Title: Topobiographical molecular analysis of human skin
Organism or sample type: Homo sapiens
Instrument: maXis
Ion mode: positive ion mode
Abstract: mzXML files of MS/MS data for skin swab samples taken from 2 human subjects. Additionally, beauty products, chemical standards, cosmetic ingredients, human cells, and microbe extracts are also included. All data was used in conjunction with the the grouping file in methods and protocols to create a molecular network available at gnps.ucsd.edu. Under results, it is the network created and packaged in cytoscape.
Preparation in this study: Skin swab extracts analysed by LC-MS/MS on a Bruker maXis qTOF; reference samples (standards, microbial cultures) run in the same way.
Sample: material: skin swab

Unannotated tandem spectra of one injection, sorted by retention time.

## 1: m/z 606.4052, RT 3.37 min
-----
99.040;151,
107.047;158,
133.087;638,
182.056;178,
217.105;197,
261.136;283,
305.157;447,
337.173;178,
349.189;197,
393.206;553,
437.234;566,
463.245;276,
474.139;164,
479.322;164,
481.267;500,
525.286;211,
526.290;171,
586.293;197,
589.349;336,
589.850;303,
593.317;171,
597.852;1000,
598.358;474,
598.855;553,
600.332;757,
600.834;434,
601.333;586,
603.170;158
-----

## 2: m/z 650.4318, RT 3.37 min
-----
91.045;211,
131.070;203,
133.086;485,
137.057;242,
155.069;328,
209.081;211,
217.106;430,
267.156;211,
287.146;281,
291.157;250,
293.140;305,
305.159;367,
331.178;242,
337.098;289,
373.180;203,
393.206;727,
437.238;555,
438.767;266,
481.264;281,
523.262;258,
525.299;516,
611.824;328,
641.884;1000,
642.380;727,
642.878;328,
644.356;797,
644.861;539,
646.813;336
-----

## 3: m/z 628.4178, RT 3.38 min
-----
113.057;70,
131.072;92,
133.085;308,
155.069;99,
177.112;169,
217.104;117,
239.151;70,
243.120;102,
283.176;135,
287.155;101,
305.159;176,
349.182;276,
393.214;158,
437.236;219,
481.260;225,
482.263;80,
525.293;98,
547.270;113,
569.317;76,
610.321;70,
611.352;120,
619.869;1000,
620.373;593,
620.878;239,
622.347;843,
622.847;246,
623.350;157,
623.858;81
-----

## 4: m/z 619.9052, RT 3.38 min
-----
113.058;289,
131.067;289,
133.084;822,
151.101;348,
155.069;237,
175.094;407,
177.112;518,
195.118;230,
217.099;267,
221.139;259,
222.156;237,
287.149;341,
305.156;244,
331.178;304,
337.099;252,
349.180;444,
375.196;252,
393.208;630,
394.210;259,
437.234;666,
525.287;252,
566.830;244,
569.319;259,
597.850;274,
610.379;237,
611.356;1000,
611.861;852,
612.360;407
-----

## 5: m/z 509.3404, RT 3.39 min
-----
99.044;295,
131.070;187,
133.083;245,
145.099;165,
167.073;165,
221.141;180,
260.115;180,
267.165;165,
274.148;165,
283.169;165,
287.155;173,
305.214;158,
314.153;165,
318.161;201,
318.670;158,
337.144;165,
339.063;187,
348.196;173,
393.186;165,
479.292;173,
492.281;194,
500.798;1000,
501.301;568,
501.804;237,
503.277;489,
503.794;360,
504.268;165,
504.311;194
-----

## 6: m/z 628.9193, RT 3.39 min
-----
133.085;548,
177.111;257,
189.127;100,
201.111;103,
217.104;203,
243.118;157,
261.133;139,
287.150;167,
305.157;231,
327.196;144,
345.155;93,
349.183;278,
393.209;319,
437.236;324,
438.245;121,
481.262;268,
482.267;141,
525.284;309,
569.313;98,
611.352;95,
611.861;147,
619.869;1000,
620.372;905,
620.875;463,
621.370;183,
622.350;998,
622.848;718,
623.347;221
-----

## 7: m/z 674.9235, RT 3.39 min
-----
133.086;242,
177.115;227,
217.107;85,
219.126;87,
221.136;92,
225.122;101,
261.128;121,
283.174;111,
305.160;89,
349.181;217,
393.205;157,
437.238;273,
463.252;114,
481.260;237,
525.288;128,
526.297;118,
633.348;92,
655.377;133,
663.898;329,
664.396;169,
664.908;155,
666.374;338,
666.881;215,
667.371;92,
672.408;1000,
672.844;101,
672.911;524,
673.417;423
-----

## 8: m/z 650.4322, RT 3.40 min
-----
111.042;110,
131.071;159,
133.086;374,
155.068;118,
157.085;107,
177.110;129,
178.112;225,
261.134;146,
305.151;277,
327.198;170,
349.183;288,
393.207;374,
419.225;110,
437.233;225,
438.237;115,
481.261;228,
525.278;121,
547.268;110,
633.371;217,
633.873;121,
641.883;1000,
642.385;794,
642.895;220,
643.383;143,
644.362;937,
644.865;376,
645.362;209,
645.860;110
-----

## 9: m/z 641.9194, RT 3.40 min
-----
111.044;206,
113.056;201,
133.086;1000,
137.060;216,
177.114;294,
217.107;221,
221.138;221,
243.126;230,
283.178;196,
287.151;162,
288.159;162,
305.162;221,
327.205;172,
331.172;422,
349.183;211,
375.207;181,
381.115;167,
393.214;221,
394.214;240,
437.234;270,
461.236;176,
481.266;176,
500.792;196,
622.347;176,
633.371;951,
633.870;730,
634.365;456,
640.332;250
-----

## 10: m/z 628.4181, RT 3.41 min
-----
111.043;290,
113.060;380,
133.085;720,
166.088;500,
177.113;370,
211.081;330,
237.146;300,
239.152;310,
279.135;470,
315.157;430,
316.173;350,
365.142;530,
393.214;390,
437.235;450,
438.245;320,
481.264;380,
525.285;290,
526.289;380,
558.319;380,
569.306;280,
582.463;280,
608.308;370,
611.323;310,
619.869;770,
620.372;1000,
620.874;570,
622.349;990,
622.837;330
-----

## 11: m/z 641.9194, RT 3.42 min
-----
117.092;186,
133.085;851,
155.070;204,
177.112;443,
188.103;210,
219.127;234,
221.141;186,
239.147;299,
261.127;180,
283.172;539,
305.158;377,
323.132;222,
349.182;293,
375.203;258,
393.203;312,
437.235;377,
438.241;293,
481.260;407,
525.285;198,
567.339;312,
588.852;204,
592.346;204,
598.361;186,
633.371;958,
633.873;1000,
634.375;815,
638.855;222,
640.295;192
-----

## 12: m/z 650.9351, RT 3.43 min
-----
133.086;450,
155.069;98,
177.112;168,
195.121;155,
261.130;105,
283.178;92,
287.149;107,
305.155;155,
331.177;131,
337.108;98,
338.105;105,
349.187;207,
350.196;103,
351.201;98,
393.204;151,
437.236;255,
481.266;517,
525.291;116,
569.316;155,
602.360;92,
633.363;129,
633.865;146,
641.886;1000,
642.387;314,
642.889;332,
644.363;483,
644.861;376,
645.369;190
-----

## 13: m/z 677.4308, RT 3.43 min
-----
133.087;175,
137.059;102,
217.101;75,
239.151;58,
261.128;50,
305.155;69,
327.202;61,
331.172;78,
349.179;74,
393.208;97,
437.236;58,
481.264;58,
525.295;53,
565.279;55,
652.848;60,
653.332;55,
655.372;60,
664.900;48,
666.375;297,
666.875;119,
667.379;126,
667.870;71,
673.403;58,
673.918;114,
674.358;276,
674.884;1000,
675.389;975,
675.891;557
-----

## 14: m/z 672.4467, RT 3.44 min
-----
133.087;696,
155.069;143,
177.111;180,
178.116;135,
217.107;296,
261.131;153,
283.177;140,
287.145;132,
305.154;288,
349.185;212,
375.198;183,
393.210;326,
419.223;164,
437.235;447,
481.267;336,
482.269;138,
503.243;135,
525.287;214,
655.375;180,
655.879;212,
663.895;1000,
664.400;667,
664.896;304,
665.402;169,
666.374;813,
666.874;381,
667.375;312,
667.887;146
-----

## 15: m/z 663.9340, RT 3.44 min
-----
95.048;125,
109.061;132,
133.086;1000,
137.062;191,
177.112;187,
180.076;125,
199.094;154,
221.135;162,
239.151;158,
243.123;132,
261.131;246,
305.160;154,
327.200;184,
331.175;169,
349.187;136,
365.130;125,
371.159;151,
371.227;129,
393.205;290,
437.235;217,
481.261;191,
526.289;132,
602.868;143,
655.380;717,
655.889;334,
660.850;180,
661.346;312,
661.877;165
-----

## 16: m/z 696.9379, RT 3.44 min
-----
111.042;100,
131.069;118,
133.086;445,
177.111;363,
239.159;121,
261.126;162,
305.162;201,
327.206;100,
349.189;103,
351.211;97,
367.152;97,
393.208;133,
437.236;109,
459.282;97,
481.269;124,
525.288;109,
536.311;121,
655.912;94,
685.916;339,
686.420;212,
686.919;162,
687.412;103,
688.390;263,
689.388;174,
694.425;1000,
694.715;124,
694.922;956,
695.429;333
-----

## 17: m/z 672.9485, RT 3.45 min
-----
95.049;136,
133.086;674,
155.071;121,
175.097;193,
177.112;240,
195.120;124,
217.104;150,
239.152;121,
244.135;145,
261.128;214,
287.147;133,
305.156;328,
349.185;298,
371.227;121,
393.211;240,
437.235;469,
481.262;402,
525.288;300,
547.276;121,
569.309;212,
655.389;181,
663.897;1000,
664.400;859,
664.901;467,
665.385;152,
666.375;948,
666.873;400,
667.377;198
-----

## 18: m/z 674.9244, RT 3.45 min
-----
111.044;59,
133.086;243,
137.059;110,
177.112;127,
195.124;59,
243.123;107,
261.131;103,
305.158;106,
331.171;56,
349.186;136,
393.210;130,
437.234;198,
438.247;81,
481.261;198,
482.269;57,
525.290;131,
526.292;54,
569.310;63,
655.384;93,
663.895;513,
664.400;248,
664.904;97,
666.373;277,
666.876;203,
667.378;164,
672.409;1000,
672.912;878,
673.412;557
-----

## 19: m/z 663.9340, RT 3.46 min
-----
131.072;290,
133.086;1000,
155.071;193,
177.111;613,
199.097;269,
221.135;214,
261.126;248,
283.177;227,
300.206;303,
305.161;441,
309.194;262,
325.160;193,
331.174;248,
343.209;193,
351.214;207,
353.196;221,
365.130;214,
393.207;290,
437.235;434,
476.309;200,
481.263;227,
525.285;324,
565.286;200,
569.318;227,
612.366;193,
655.384;855,
655.885;448,
662.372;214
-----

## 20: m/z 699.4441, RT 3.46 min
-----
133.087;134,
177.114;44,
217.104;44,
305.157;70,
305.684;33,
313.161;31,
331.174;39,
349.188;107,
375.206;44,
383.167;31,
419.228;52,
437.234;49,
438.243;28,
481.263;53,
503.232;31,
506.271;30,
613.341;41,
654.334;30,
677.368;33,
688.315;33,
688.386;145,
688.889;146,
689.397;28,
695.444;31,
696.368;233,
696.899;1000,
697.400;710,
697.900;326
-----

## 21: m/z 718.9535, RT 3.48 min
-----
99.046;85,
123.044;80,
133.086;206,
137.059;78,
177.113;137,
181.050;95,
239.152;87,
261.130;95,
283.172;80,
287.148;78,
349.184;72,
370.133;76,
375.199;80,
419.227;100,
437.233;152,
438.239;108,
479.244;72,
481.268;130,
525.292;126,
613.345;74,
673.248;74,
707.925;187,
710.398;167,
710.900;165,
711.905;74,
716.434;1000,
716.935;432,
717.436;258
-----

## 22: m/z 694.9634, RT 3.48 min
-----
89.058;136,
99.045;193,
133.085;608,
155.071;136,
177.110;294,
199.097;184,
243.124;164,
261.133;184,
283.176;136,
287.147;231,
305.158;248,
331.175;170,
349.183;349,
375.202;156,
393.208;225,
437.236;332,
438.241;187,
481.266;914,
482.266;136,
525.286;481,
569.310;228,
653.347;136,
685.910;1000,
686.414;568,
686.913;277,
688.389;441,
688.887;380,
689.390;326
-----

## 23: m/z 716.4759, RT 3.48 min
-----
111.043;385,
113.060;393,
133.087;743,
155.071;325,
177.113;299,
185.094;248,
199.095;402,
217.113;273,
239.147;487,
243.123;308,
305.158;444,
349.181;410,
393.211;632,
437.232;410,
459.226;350,
463.256;273,
481.263;555,
525.287;359,
551.304;256,
569.304;316,
595.323;419,
613.337;282,
653.327;299,
707.922;1000,
708.423;666,
708.930;265,
709.423;282,
711.398;333
-----

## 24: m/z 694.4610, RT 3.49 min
-----
133.086;1000,
134.088;122,
137.059;129,
151.036;141,
155.069;183,
177.113;334,
217.099;164,
243.123;154,
261.130;321,
287.154;177,
305.162;135,
327.196;183,
331.175;116,
349.185;216,
371.231;113,
393.207;273,
394.214;177,
437.237;376,
481.260;334,
525.291;521,
569.315;203,
613.332;161,
685.907;598,
686.412;663,
686.916;286,
688.385;341,
688.890;125,
689.390;158
-----

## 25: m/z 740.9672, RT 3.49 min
-----
113.062;112,
133.085;315,
134.090;172,
155.068;84,
177.111;92,
261.135;70,
269.135;82,
331.174;72,
350.183;84,
353.185;74,
365.135;100,
375.195;108,
393.210;94,
437.236;140,
481.261;144,
482.261;90,
525.291;118,
569.312;112,
657.379;88,
697.368;82,
729.937;170,
730.436;132,
731.429;68,
732.419;154,
732.919;82,
738.448;1000,
738.951;741,
739.451;567
-----

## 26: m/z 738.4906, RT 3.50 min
-----
100.048;138,
115.077;230,
133.086;1000,
177.108;224,
221.135;138,
241.139;143,
273.145;138,
300.106;133,
305.162;138,
327.199;214,
349.180;173,
375.202;209,
376.224;138,
393.211;224,
394.204;173,
437.236;378,
479.927;153,
481.260;214,
525.289;321,
569.323;153,
570.323;173,
605.262;138,
633.288;138,
729.934;265,
730.432;163,
732.916;178,
733.414;250,
735.395;148
-----

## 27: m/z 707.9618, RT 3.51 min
-----
87.047;235,
113.058;240,
131.070;235,
133.086;1000,
134.088;218,
175.096;196,
177.110;486,
221.132;212,
225.109;229,
239.150;346,
283.173;235,
287.143;190,
305.155;190,
327.204;358,
331.176;313,
349.186;363,
365.140;279,
375.202;224,
393.214;235,
437.233;402,
481.262;313,
525.287;285,
569.316;268,
588.847;190,
699.411;709,
699.906;318,
704.868;201,
705.373;212
-----

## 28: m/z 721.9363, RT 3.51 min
-----
133.085;80,
177.112;38,
221.138;27,
261.130;49,
305.158;29,
349.186;33,
375.195;33,
393.209;37,
437.236;83,
438.242;25,
459.220;29,
481.261;69,
482.265;27,
525.288;67,
569.309;29,
570.321;34,
613.338;32,
653.321;23,
698.367;30,
710.404;76,
710.905;97,
711.404;28,
717.944;37,
718.382;120,
718.915;849,
719.417;1000,
719.917;293,
720.415;256
-----

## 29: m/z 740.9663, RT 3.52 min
-----
95.048;64,
133.085;295,
155.071;88,
177.113;131,
178.118;87,
199.097;72,
200.097;64,
239.148;70,
261.128;85,
287.148;82,
349.185;84,
371.234;64,
393.210;109,
394.215;72,
419.230;64,
437.237;163,
463.253;84,
481.264;164,
729.935;225,
730.438;149,
731.435;76,
732.413;243,
732.913;134,
733.417;67,
738.449;930,
738.828;69,
738.951;1000,
739.451;448
-----

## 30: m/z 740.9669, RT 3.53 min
-----
113.060;47,
131.070;43,
133.086;304,
137.059;46,
177.111;117,
217.101;48,
261.132;41,
305.159;76,
331.174;44,
349.185;76,
393.209;54,
437.237;75,
481.266;85,
482.268;47,
525.288;83,
569.319;61,
609.296;37,
613.342;46,
729.937;141,
730.441;226,
730.940;82,
731.431;51,
732.415;128,
732.911;154,
738.450;1000,
738.952;733,
739.228;39,
739.452;325
-----

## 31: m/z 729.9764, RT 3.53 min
-----
99.042;179,
111.044;302,
131.069;160,
133.085;1000,
175.100;184,
177.112;335,
243.118;198,
261.131;278,
265.164;184,
283.176;141,
287.148;217,
331.174;151,
349.186;335,
393.206;212,
437.236;151,
463.252;189,
481.268;297,
525.287;405,
570.330;151,
687.323;193,
721.425;264,
721.918;283,
722.436;288,
723.381;146,
726.402;288,
726.913;156,
727.390;170,
727.900;245
-----

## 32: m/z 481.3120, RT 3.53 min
-----
131.069;152,
133.086;1000,
138.065;136,
175.095;136,
177.111;421,
195.122;348,
199.096;166,
221.140;288,
239.148;179,
254.147;162,
267.151;146,
283.175;278,
287.150;142,
294.168;139,
327.203;219,
331.169;305,
357.872;139,
371.227;169,
373.224;139,
387.221;149,
415.256;398,
437.239;156,
451.934;136,
459.276;242,
472.279;146,
472.956;139,
474.272;222,
479.258;149
-----

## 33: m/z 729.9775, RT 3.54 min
-----
113.061;244,
131.063;165,
133.087;1000,
144.079;244,
155.065;238,
175.096;183,
177.111;274,
188.101;171,
195.120;262,
239.146;226,
283.177;348,
287.150;195,
349.188;171,
393.210;281,
415.245;171,
417.155;244,
463.256;201,
481.265;201,
508.281;207,
521.206;171,
525.289;384,
536.306;177,
569.312;189,
578.279;195,
720.939;201,
721.420;598,
721.927;616,
728.391;195
-----

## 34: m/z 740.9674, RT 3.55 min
-----
131.070;43,
133.086;190,
155.071;54,
177.112;76,
199.099;55,
221.138;99,
243.123;54,
287.147;46,
305.156;95,
349.182;96,
393.209;62,
419.222;44,
437.237;141,
463.249;46,
481.265;135,
525.291;67,
526.288;66,
569.315;63,
613.342;50,
614.346;46,
729.938;120,
730.947;46,
732.412;129,
732.913;93,
738.447;1000,
738.950;616,
739.227;58,
739.452;367
-----

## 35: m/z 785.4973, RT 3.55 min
-----
131.072;167,
133.087;355,
148.106;110,
155.073;151,
177.112;171,
261.132;127,
287.143;118,
349.183;253,
371.232;110,
375.197;131,
393.204;135,
437.238;196,
463.259;151,
526.302;110,
557.235;167,
569.313;200,
613.334;171,
697.493;114,
703.408;139,
743.394;159,
743.909;127,
773.967;143,
774.462;204,
782.408;147,
782.474;1000,
782.978;877,
783.476;812,
783.983;151
-----

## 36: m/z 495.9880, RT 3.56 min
-----
95.047;177,
111.040;165,
133.085;1000,
135.091;173,
137.060;194,
177.111;633,
195.124;253,
219.118;156,
221.137;224,
228.128;165,
239.152;190,
283.174;274,
309.187;160,
327.201;257,
343.199;152,
343.868;177,
357.196;169,
371.229;337,
381.221;181,
401.897;224,
415.252;388,
416.917;228,
459.281;312,
481.281;312,
483.276;156,
486.956;169,
493.927;177,
494.289;194
-----

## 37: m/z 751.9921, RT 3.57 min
-----
117.093;139,
131.070;168,
133.085;1000,
134.088;148,
137.059;139,
177.111;299,
217.103;119,
221.130;160,
243.125;164,
283.175;205,
305.160;201,
342.189;111,
349.184;217,
393.206;201,
407.196;115,
437.244;217,
459.277;115,
463.252;139,
481.255;160,
482.266;176,
525.286;135,
569.312;193,
613.344;168,
743.434;266,
743.944;217,
744.443;184,
749.403;135,
750.433;135
-----

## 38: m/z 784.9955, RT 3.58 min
-----
133.086;342,
177.111;146,
178.111;51,
221.142;82,
283.178;51,
287.149;51,
327.202;58,
331.164;63,
349.183;75,
371.227;82,
393.211;87,
437.235;85,
463.251;58,
507.282;65,
508.273;54,
525.288;66,
561.282;51,
569.311;67,
570.318;52,
591.295;66,
773.964;190,
774.452;62,
776.438;138,
776.943;73,
782.475;1000,
782.977;801,
783.244;144,
783.478;427
-----

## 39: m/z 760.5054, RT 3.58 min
-----
91.047;108,
133.086;1000,
144.077;108,
175.100;123,
181.050;173,
221.137;142,
239.152;115,
283.169;208,
331.182;119,
343.107;308,
373.180;131,
375.203;127,
393.212;231,
401.164;235,
433.222;165,
437.227;273,
463.239;196,
481.262;242,
482.268;115,
525.286;154,
569.316;135,
570.312;162,
613.334;196,
701.390;169,
751.950;269,
752.450;261,
754.445;135,
755.418;288
-----

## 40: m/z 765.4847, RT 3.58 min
-----
107.049;66,
129.050;75,
133.085;319,
137.061;82,
155.069;73,
177.112;124,
195.120;75,
243.127;84,
261.131;62,
283.170;177,
309.194;78,
327.200;64,
393.213;75,
437.239;84,
459.282;66,
481.264;120,
526.293;64,
569.314;109,
613.331;93,
752.946;69,
754.928;69,
760.956;67,
761.456;206,
761.969;86,
762.402;240,
762.940;1000,
763.441;670,
763.947;792
-----

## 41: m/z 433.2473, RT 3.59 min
-----
107.049;216,
115.040;89,
121.066;114,
131.047;256,
133.066;117,
144.055;100,
145.062;97,
147.079;254,
157.066;121,
173.098;117,
185.096;70,
187.112;212,
189.130;178,
203.069;74,
213.130;150,
243.103;68,
245.138;83,
295.163;72,
305.156;91,
307.169;1000,
308.173;163,
309.176;76,
349.179;328,
350.181;148,
351.191;108,
361.180;320,
362.179;114,
379.192;269
-----

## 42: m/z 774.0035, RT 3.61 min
-----
99.041;367,
111.048;750,
127.077;383,
131.071;450,
133.085;833,
136.074;367,
151.092;383,
151.109;367,
175.093;400,
177.110;1000,
245.076;417,
245.148;417,
259.084;400,
261.126;566,
271.154;450,
285.163;433,
331.172;650,
353.165;566,
375.099;383,
375.213;417,
437.233;400,
519.310;417,
525.280;433,
551.304;433,
569.171;383,
662.347;383,
712.389;400,
765.956;566
-----

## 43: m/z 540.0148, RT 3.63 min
-----
133.086;944,
177.111;1000,
195.126;253,
221.139;374,
239.152;234,
265.170;257,
283.174;317,
287.152;215,
343.204;181,
371.221;294,
415.256;272,
419.220;196,
437.232;223,
459.285;404,
481.267;260,
503.304;302,
525.305;253,
525.648;313,
530.986;275,
531.322;355,
532.638;313,
532.965;555,
533.967;170,
536.663;423,
537.001;230,
537.337;264,
537.961;377,
538.311;589
-----

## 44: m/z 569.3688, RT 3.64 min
-----
111.043;195,
117.092;184,
133.086;1000,
134.086;133,
151.099;145,
177.112;426,
184.068;156,
221.137;223,
254.131;113,
283.170;133,
327.204;375,
343.198;145,
372.231;148,
393.202;125,
415.254;211,
503.305;121,
504.312;113,
525.294;156,
550.282;121,
554.652;230,
560.327;156,
560.659;133,
562.320;215,
566.017;578,
566.307;121,
566.342;270,
567.313;273,
567.659;164
-----

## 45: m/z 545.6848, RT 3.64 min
-----
111.046;291,
133.085;740,
199.098;260,
221.138;244,
261.132;260,
283.174;370,
305.155;315,
331.179;347,
350.864;323,
375.201;244,
393.211;284,
437.234;362,
481.264;480,
489.288;220,
503.250;276,
525.289;457,
536.662;307,
536.991;378,
538.307;1000,
538.643;394,
538.979;559,
539.646;220,
539.972;669,
540.305;732,
540.650;496,
541.296;220,
543.006;386,
543.983;386
-----

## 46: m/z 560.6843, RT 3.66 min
-----
133.085;609,
134.088;237,
177.113;580,
195.123;260,
199.100;213,
221.140;231,
239.149;349,
249.111;225,
305.158;213,
349.185;343,
393.215;544,
437.238;278,
438.241;225,
481.260;313,
525.290;479,
547.305;243,
551.666;260,
552.987;1000,
553.322;515,
553.666;243,
553.983;237,
554.649;556,
554.986;639,
555.318;520,
555.637;237,
558.315;248,
558.663;367,
559.000;586
-----

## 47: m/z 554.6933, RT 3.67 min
-----
95.047;225,
133.086;1000,
134.090;237,
177.112;876,
178.110;219,
221.138;391,
239.145;266,
265.162;290,
283.175;355,
287.150;278,
327.201;479,
371.228;408,
372.232;219,
415.254;225,
416.255;325,
431.253;231,
439.247;249,
459.280;290,
481.262;314,
489.944;225,
503.307;331,
546.328;272,
547.643;237,
547.982;231,
551.329;266,
551.678;278,
552.277;260,
552.989;840
-----

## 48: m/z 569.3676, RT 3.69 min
-----
113.056;264,
133.085;1000,
175.096;188,
177.113;471,
221.135;256,
225.114;220,
243.121;197,
265.162;202,
283.173;309,
327.197;242,
328.868;264,
349.182;197,
353.222;220,
371.228;300,
405.246;229,
415.254;390,
416.908;184,
459.281;215,
503.308;256,
547.287;193,
554.682;220,
560.673;211,
565.326;202,
566.005;493,
566.344;188,
566.677;323,
567.315;493,
567.663;637
-----

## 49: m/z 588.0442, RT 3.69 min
-----
133.085;484,
349.186;548,
350.194;387,
371.214;314,
393.209;709,
437.230;484,
449.226;323,
481.262;347,
482.263;331,
525.294;444,
526.291;371,
569.315;807,
575.016;427,
575.348;339,
576.659;379,
577.323;363,
580.688;597,
581.021;742,
581.348;395,
581.975;331,
582.342;791,
582.674;500,
583.009;621,
583.989;1000,
584.331;903,
584.660;847,
584.992;460,
586.368;613
-----

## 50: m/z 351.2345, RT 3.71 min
-----
109.065;275,
134.087;194,
149.061;194,
181.083;224,
203.104;214,
215.071;214,
223.134;224,
277.183;194,
287.113;204,
307.194;194,
333.180;255,
349.165;398,
349.201;1000
-----

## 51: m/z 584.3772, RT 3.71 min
-----
113.059;281,
133.086;719,
177.111;982,
184.070;342,
283.175;325,
327.209;430,
393.214;289,
415.246;333,
437.230;342,
459.281;272,
503.287;298,
513.095;254,
525.622;254,
569.329;281,
569.662;386,
572.791;246,
576.996;333,
577.325;307,
578.578;325,
580.691;552,
581.021;456,
581.189;298,
581.352;325,
581.970;430,
582.029;307,
582.338;1000,
582.424;298,
582.679;658
-----
